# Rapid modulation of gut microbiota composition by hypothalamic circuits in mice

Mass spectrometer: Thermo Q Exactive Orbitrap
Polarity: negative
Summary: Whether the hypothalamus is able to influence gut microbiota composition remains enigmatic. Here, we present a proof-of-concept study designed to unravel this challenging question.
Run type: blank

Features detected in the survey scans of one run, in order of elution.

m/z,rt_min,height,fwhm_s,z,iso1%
113.0257,18.22,4.7e4,42,-,-
255.9218,18.22,3.8e4,80,-,-
216.8847,18.28,3.9e4,29,-,-
92.9287,18.33,6.9e4,202,-,-
118.9053,18.33,4.6e4,58,-,-
91.0974,18.33,4.3e4,51,-,-
248.8873,18.33,4.2e4,90,-,-
188.9339,18.33,4.0e4,54,-,-
159.9874,18.38,4.7e4,58,-,-
170.8851,18.38,3.3e4,26,-,-
137.0468,18.38,3.2e4,22,-,-
145.9509,18.44,5.5e4,180,-,-
128.8793,18.44,4.0e4,112,-,-
124.0415,18.44,3.6e4,29,-,-
143.0724,18.44,2.9e4,26,-,-
188.8623,18.49,2.0e5,96,-,-
188.9501,18.49,6.2e4,135,-,-
218.8766,18.49,3.6e4,83,-,-
265.8767,18.49,3.4e4,38,-,-
350.9281,18.54,5.1e4,26,-,-
138.8615,18.54,3.8e4,19,-,-
310.9312,18.54,3.6e4,138,-,-
159.9663,18.54,3.3e4,32,-,-
299.9311,18.54,3.2e4,58,-,-
196.9476,18.54,2.9e4,16,-,-
109.0420,18.60,5.9e4,119,-,-
183.8493,18.60,3.5e4,38,-,-
229.0062,18.65,6.9e4,54,-,-
148.9811,18.65,3.0e4,22,-,-
403.3069,18.70,4.8e4,45,-,-
73.9708,18.70,3.7e4,125,-,-
450.2857,18.70,3.5e4,38,-,-
179.0574,18.70,3.4e4,58,-,-
161.0466,18.76,1.3e5,35,-,-
209.0672,18.76,1.1e5,32,-,-
117.0571,18.76,5.2e4,154,-,-
88.9886,18.76,5.1e4,22,-,-
115.0050,18.81,4.3e4,61,-,-
144.0465,18.81,3.1e4,26,-,-
171.0786,18.86,4.9e4,61,-,-
195.9064,18.86,3.5e4,32,-,-
213.9171,18.86,2.9e4,26,-,-
204.9251,18.92,9.7e4,125,-,-
154.0587,18.92,6.4e4,29,-,-
130.0885,18.92,5.4e4,26,-,-
135.9221,18.92,4.7e4,86,-,-
88.0046,18.92,4.7e4,45,-,-
282.9405,18.92,4.2e4,42,-,-
201.1251,18.92,4.1e4,42,-,-
296.9814,18.92,4.1e4,86,-,-
91.0150,18.97,1.3e5,19,-,-
136.0357,18.97,4.8e4,112,-,-
259.9335,18.97,4.3e4,45,-,-
115.0161,18.97,4.1e4,74,-,-
374.8798,18.97,2.9e4,16,-,-
121.0307,19.02,1.5e5,620,-,-
187.8728,19.02,5.3e4,119,-,-
226.9096,19.08,5.2e4,99,-,-
194.9247,19.13,7.2e4,48,-,-
210.8678,19.13,5.2e4,13,-,-
260.9161,19.13,3.3e4,35,-,-
292.9869,19.13,2.8e4,29,-,-
182.9969,19.18,7.7e4,55,-,-
155.8753,19.18,4.3e4,26,-,-
185.8460,19.18,4.3e4,80,-,-
213.9172,19.18,3.7e4,58,-,-
182.8975,19.18,3.2e4,48,-,-
116.9085,19.18,3.1e4,26,-,-
92.0107,19.24,1.1e5,138,-,-
163.8739,19.24,6.6e4,96,-,-
125.0257,19.24,6.0e4,215,-,-
216.8834,19.24,3.0e4,58,-,-
264.9341,19.24,3.0e4,35,-,-
174.8299,19.29,1.5e5,19,-,-
401.8985,19.29,3.9e4,67,-,-
450.2864,19.29,3.0e4,42,-,-
199.8504,19.34,2.0e5,19,-,-
257.8192,19.34,1.9e5,67,-,-
126.8822,19.34,5.9e4,327,-,-
172.9423,19.34,3.5e4,74,-,-
201.8486,19.40,1.1e5,16,-,-
187.0984,19.40,5.8e4,23,-,-
295.2277,19.40,2.3e4,23,-,-
126.0210,19.45,4.9e4,70,-,-
137.0368,19.45,4.2e4,96,-,-
128.8794,19.45,3.0e4,26,-,-
215.8809,19.51,1.2e5,157,-,-
199.8876,19.51,5.6e4,324,-,-
327.2333,19.51,3.6e4,64,-,-
195.9065,19.51,3.2e4,58,-,-
299.9191,19.51,3.1e4,48,-,-
170.8850,19.56,4.8e4,86,-,-
164.9581,19.56,3.6e4,19,-,-
292.8959,19.56,3.0e4,38,-,-
231.9438,19.61,1.9e5,176,-,-
92.9755,19.61,1.2e5,546,-,-
191.8628,19.61,4.0e4,134,-,-
138.8613,19.61,2.9e4,42,-,-
403.3069,19.67,5.0e4,32,-,-
125.0367,19.72,3.8e4,22,-,-
115.0161,19.72,3.0e4,29,-,-
168.8880,19.77,1.5e5,119,-,-
124.8922,19.77,6.1e4,42,-,-
453.2857,19.77,4.5e4,58,-,-
216.8849,19.77,4.3e4,77,-,-
129.0321,19.77,4.0e4,22,-,-
265.8774,19.77,3.2e4,16,-,-
245.8948,19.83,2.2e5,93,-,-
122.8956,19.83,1.8e5,157,-,-
143.8661,19.83,1.3e5,157,-,-
399.2755,19.83,1.1e5,321,-,-
316.9213,19.83,9.6e4,147,-,-
289.9020,19.83,6.6e4,64,-,-
239.9039,19.83,6.5e4,55,-,-
343.8943,19.83,5.6e4,64,-,-
137.0468,19.83,4.5e4,29,-,-
296.9817,19.83,4.4e4,45,-,-
90.9933,19.88,1.6e5,26,-,-
209.9496,19.88,1.4e5,186,-,-
188.8956,19.88,1.0e5,106,-,-
104.0363,19.88,8.7e4,145,-,-
226.9096,19.88,7.1e4,42,-,-
187.8529,19.88,6.1e4,55,-,-
118.9053,19.88,4.7e4,77,-,-
195.0519,19.88,4.0e4,26,-,-
130.0885,19.93,1.5e5,19,-,-
179.0573,19.93,6.1e4,158,-,-
134.0505,19.93,5.5e4,90,-,-
154.0587,19.93,5.1e4,38,-,-
193.0361,19.93,5.1e4,83,-,-
140.0366,19.93,4.7e4,29,-,-
165.8376,19.93,4.4e4,29,-,-
187.9351,19.93,2.5e4,26,-,-
135.9221,19.99,4.3e4,22,-,-
188.9338,19.99,3.3e4,51,-,-
197.8084,20.04,1.7e5,13,-,-
145.0630,20.04,1.2e5,48,-,-
195.8117,20.04,1.1e5,38,-,-
187.0984,20.04,7.0e4,29,-,-
187.8733,20.04,6.8e4,29,-,-
187.1095,20.04,6.1e4,125,-,-
199.8056,20.04,6.1e4,35,-,-
289.0676,20.04,5.7e4,22,-,-
192.0675,20.04,4.8e4,58,-,-
119.0362,20.04,4.4e4,39,-,-
173.0941,20.04,3.6e4,48,-,-
255.8221,20.09,1.7e5,99,-,-
88.0045,20.09,5.0e4,39,-,-
201.1252,20.09,4.2e4,58,-,-
124.0416,20.15,5.6e4,55,-,-
177.9065,20.15,3.1e4,32,-,-
400.2786,20.15,3.1e4,42,-,-
109.0420,20.20,6.3e4,202,-,-
82.9467,20.20,3.7e4,100,-,-
240.9024,20.25,7.5e4,42,-,-
159.0676,20.25,3.1e4,29,-,-
181.9184,20.31,1.2e5,58,-,-
189.9324,20.31,1.1e5,23,-,-
186.8649,20.31,8.7e4,23,-,-
113.0564,20.31,4.2e4,48,-,-
168.8372,20.31,3.9e4,13,-,-
69.0095,20.31,3.8e4,74,-,-
183.9154,20.31,3.4e4,55,-,-
198.9083,20.36,7.8e4,48,-,-
300.9021,20.36,3.9e4,39,-,-
163.0260,20.41,2.1e5,170,-,-
209.0673,20.41,1.9e5,13,-,-
164.0726,20.41,1.4e5,13,-,-
148.0450,20.41,1.3e5,23,-,-
166.9254,20.41,6.1e4,45,-,-
249.9050,20.41,6.0e4,42,-,-
197.0675,20.41,5.8e4,13,-,-
337.8767,20.41,4.4e4,26,-,-
218.9828,20.47,1.5e5,52,-,-
310.9311,20.47,1.2e5,71,-,-
321.9042,20.47,1.0e5,32,-,-
178.9500,20.47,8.0e4,26,-,-
320.8865,20.47,7.0e4,42,-,-
389.8914,20.47,5.3e4,39,-,-
375.2755,20.52,7.6e4,93,-,-
276.9237,20.52,7.5e4,71,-,-
235.9728,20.52,7.1e4,52,-,-
188.9726,20.52,5.6e4,32,-,-
144.9246,20.52,4.5e4,29,-,-
348.9404,20.52,4.0e4,29,-,-
317.8925,20.52,4.0e4,36,-,-
780.2889,20.52,3.3e4,20,-,-
294.8853,20.52,3.1e4,32,-,-
91.0258,20.58,1.6e5,26,-,-
372.9017,20.58,1.1e5,32,-,-
158.0582,20.58,9.7e4,263,-,-
338.8947,20.58,5.9e4,16,-,-
416.9274,20.58,4.0e4,16,-,-
137.0368,20.58,3.6e4,84,-,-
311.2231,20.58,2.8e4,29,-,-
164.9283,20.63,2.0e5,48,-,-
83.0256,20.63,1.3e5,279,-,-
286.9696,20.63,8.7e4,52,-,-
232.9151,20.63,5.4e4,68,-,-
195.0518,20.63,4.9e4,52,-,-
440.8890,20.63,4.9e4,32,-,-
136.9111,20.63,2.5e4,32,-,-
327.9213,20.69,7.0e4,71,-,-
115.0413,20.69,6.1e4,180,-,-
289.0679,20.69,4.5e4,87,-,-
181.0378,20.69,3.5e4,26,-,-
115.0161,20.69,3.5e4,36,-,-
90.0284,20.74,1.5e5,616,-,-
303.9599,20.74,5.8e4,39,-,-
155.8755,20.74,3.4e4,93,-,-
327.2333,20.74,2.9e4,16,-,-
259.9335,20.79,1.7e5,74,-,-
182.9975,20.79,8.6e4,106,-,-
236.9538,20.79,4.1e4,39,-,-
168.8372,20.79,4.0e4,61,-,-
296.9816,20.79,3.9e4,26,-,-
293.9137,20.85,4.7e4,26,-,-
107.9951,20.90,6.5e4,267,-,-
188.9339,20.90,4.4e4,29,-,-
138.8613,20.90,3.8e4,35,-,-
142.9974,20.90,3.0e4,32,-,-
130.9935,20.95,4.3e4,77,-,-
88.0045,20.95,3.7e4,39,-,-
91.0229,21.01,6.9e4,77,-,-
156.0676,21.01,2.7e4,29,-,-
229.0063,21.06,7.1e4,52,-,-
146.9731,21.06,6.5e4,106,-,-
182.9965,21.11,8.7e4,173,-,-
248.8873,21.11,3.0e4,22,-,-
243.0097,21.17,5.6e4,19,-,-
114.9910,21.17,4.3e4,22,-,-
313.0985,21.17,3.2e4,26,-,-
91.0189,21.22,1.1e5,58,-,-
82.9466,21.27,3.6e4,29,-,-
193.0362,21.33,4.0e4,26,-,-
264.9344,21.33,2.6e4,19,-,-
182.9807,21.38,7.4e4,19,-,-
88.9886,21.38,5.5e4,48,-,-
147.9714,21.38,2.6e4,29,-,-
144.0678,21.43,7.0e4,22,-,-
185.0940,21.43,4.0e4,29,-,-
182.8977,21.43,3.4e4,38,-,-
195.8117,21.49,1.7e5,26,-,-
197.8087,21.49,1.4e5,16,-,-
162.9835,21.49,3.6e4,61,-,-
174.0420,21.49,3.1e4,22,-,-
153.9010,21.49,2.8e4,38,-,-
199.8059,21.54,6.8e4,26,-,-
187.0984,21.54,5.5e4,42,-,-
265.8771,21.54,3.5e4,45,-,-
214.8923,21.54,3.4e4,58,-,-
194.1045,21.54,3.0e4,32,-,-
232.9323,21.54,2.6e4,32,-,-
125.0369,21.59,4.3e4,29,-,-
175.9605,21.59,3.1e4,29,-,-
82.9467,21.59,2.7e4,19,-,-
191.8629,21.65,4.5e4,180,-,-
179.9037,21.65,4.3e4,61,-,-
136.0358,21.65,4.1e4,55,-,-
115.0414,21.76,5.4e4,80,-,-
113.0258,21.76,4.0e4,29,-,-
213.9114,21.76,3.4e4,67,-,-
146.9246,21.81,5.8e4,96,-,-
193.0363,21.81,4.7e4,19,-,-
137.0420,21.81,3.3e4,22,-,-
327.2333,21.81,3.2e4,42,-,-
159.0786,21.81,3.1e4,71,-,-
91.0152,21.86,2.1e5,13,-,-
210.8679,21.86,5.3e4,144,-,-
91.0322,21.86,5.2e4,42,-,-
188.9340,21.86,5.0e4,64,-,-
115.0050,21.86,4.3e4,58,-,-
195.9067,21.86,3.7e4,22,-,-
189.8707,21.86,3.7e4,22,-,-
82.9466,21.92,4.8e4,61,-,-
91.0225,21.97,8.0e4,16,-,-
224.9999,21.97,7.0e4,83,-,-
96.9612,21.97,6.3e4,58,-,-
124.0417,21.97,4.6e4,87,-,-
90.9842,21.97,4.1e4,26,-,-
72.9933,21.97,4.0e4,48,-,-
146.9613,22.02,5.4e4,19,-,-
177.9066,22.02,3.5e4,29,-,-
136.9110,22.02,3.2e4,19,-,-
118.9054,22.08,5.1e4,51,-,-
195.0520,22.08,4.9e4,29,-,-
173.9665,22.08,3.7e4,42,-,-
140.0367,22.08,3.6e4,22,-,-
159.9875,22.08,3.3e4,29,-,-
241.9899,22.08,2.8e4,35,-,-
247.9176,22.13,3.6e4,51,-,-
374.8804,22.18,4.3e4,58,-,-
165.8376,22.24,2.6e4,16,-,-
187.8722,22.29,5.8e4,192,-,-
453.3051,22.29,4.9e4,106,-,-
272.9119,22.29,4.6e4,77,-,-
403.3069,22.29,4.5e4,90,-,-
282.9407,22.29,3.6e4,61,-,-
104.0363,22.34,7.3e4,128,-,-
181.9387,22.34,6.0e4,61,-,-
117.0572,22.34,4.8e4,80,-,-
170.8850,22.34,4.6e4,112,-,-
96.0100,22.34,4.3e4,13,-,-
187.1096,22.34,4.1e4,48,-,-
265.8773,22.34,3.6e4,19,-,-
187.9353,22.34,3.6e4,29,-,-
127.9406,22.34,2.9e4,29,-,-
91.9909,22.40,8.8e4,29,-,-
92.0351,22.40,6.4e4,144,-,-
255.9220,22.40,4.8e4,61,-,-
217.8781,22.40,4.3e4,103,-,-
423.2755,22.40,4.2e4,70,-,-
172.9423,22.40,3.3e4,22,-,-
136.9111,22.40,3.3e4,29,-,-
264.9340,22.40,2.6e4,32,-,-
235.9266,22.45,7.0e4,54,-,-
91.0152,22.50,1.7e5,29,-,-
103.0410,22.50,1.1e5,825,-,-
315.8337,22.50,5.3e4,115,-,-
90.9116,22.50,4.1e4,26,-,-
181.9482,22.50,3.9e4,176,-,-
238.9320,22.56,5.0e4,103,-,-
114.9911,22.56,4.5e4,26,-,-
453.2862,22.56,4.2e4,83,-,-
197.8529,22.61,1.0e5,48,-,-
174.8297,22.61,4.6e4,38,-,-
69.0095,22.61,4.3e4,176,-,-
187.8735,22.61,3.8e4,58,-,-
168.8373,22.66,1.2e5,51,-,-
130.0886,22.66,1.2e5,19,-,-
195.8559,22.66,9.2e4,38,-,-
193.0362,22.66,5.3e4,103,-,-
218.9831,22.66,4.7e4,32,-,-
170.8343,22.72,2.2e5,42,-,-
228.9991,22.72,1.8e5,90,-,-
211.9469,22.72,3.2e4,29,-,-
172.8312,22.77,1.1e5,38,-,-
229.0053,22.77,6.4e4,48,-,-
240.9113,22.82,6.8e4,64,-,-
189.8707,22.82,4.9e4,45,-,-
289.0678,22.82,4.2e4,54,-,-
241.9896,22.82,3.3e4,26,-,-
201.1251,22.82,3.3e4,16,-,-
96.9704,22.88,5.9e4,90,-,-
199.8508,22.88,5.7e4,51,-,-
187.0986,22.88,4.2e4,13,-,-
299.9314,22.93,4.0e4,48,-,-
190.0190,22.98,5.2e4,173,-,-
333.9381,22.98,4.5e4,51,-,-
780.3020,22.98,3.1e4,19,-,-
228.9044,22.98,2.6e4,26,-,-
192.0676,23.04,4.6e4,48,-,-
140.0366,23.04,3.9e4,45,-,-
143.0725,23.04,3.8e4,67,-,-
137.0368,23.09,3.8e4,64,-,-
265.8772,23.09,2.5e4,26,-,-
96.9612,23.14,5.8e4,90,-,-
88.9886,23.14,5.3e4,58,-,-
144.9246,23.14,4.3e4,77,-,-
238.9322,23.14,3.7e4,22,-,-
187.9352,23.14,3.2e4,32,-,-
248.9605,23.20,1.2e5,74,-,-
403.3074,23.20,4.5e4,45,-,-
332.8956,23.20,3.7e4,80,-,-
146.9842,23.25,8.9e4,35,-,-
130.9935,23.25,4.9e4,87,-,-
179.9037,23.25,4.3e4,58,-,-
178.9784,23.25,4.0e4,22,-,-
192.9598,23.30,3.5e4,35,-,-
171.9873,23.30,2.7e4,26,-,-
282.9407,23.30,2.6e4,16,-,-
135.9221,23.36,5.4e4,173,-,-
259.9336,23.36,4.2e4,61,-,-
295.2280,23.36,3.7e4,35,-,-
264.9346,23.36,2.7e4,26,-,-
177.9065,23.41,5.2e4,19,-,-
159.0675,23.41,4.3e4,48,-,-
173.9664,23.41,3.9e4,97,-,-
255.9218,23.41,3.5e4,51,-,-
126.0210,23.47,2.9e4,19,-,-
92.0107,23.52,9.9e4,35,-,-
109.0420,23.52,6.2e4,48,-,-
142.9829,23.52,5.2e4,64,-,-
159.9874,23.52,4.1e4,58,-,-
73.9708,23.52,3.1e4,64,-,-
299.9315,23.52,3.1e4,51,-,-
91.0216,23.57,7.1e4,45,-,-
189.8707,23.62,4.1e4,38,-,-
129.0326,23.62,3.6e4,35,-,-
165.8378,23.62,3.4e4,51,-,-
92.0351,23.68,6.1e4,39,-,-
118.9054,23.68,5.5e4,42,-,-
115.0414,23.68,5.2e4,151,-,-
155.8753,23.68,5.0e4,35,-,-
163.9147,23.68,4.3e4,32,-,-
195.0519,23.68,4.0e4,51,-,-
122.0261,23.73,1.1e5,556,-,-
188.9503,23.73,5.2e4,32,-,-
190.9503,23.73,4.2e4,26,-,-
214.8916,23.73,3.0e4,32,-,-
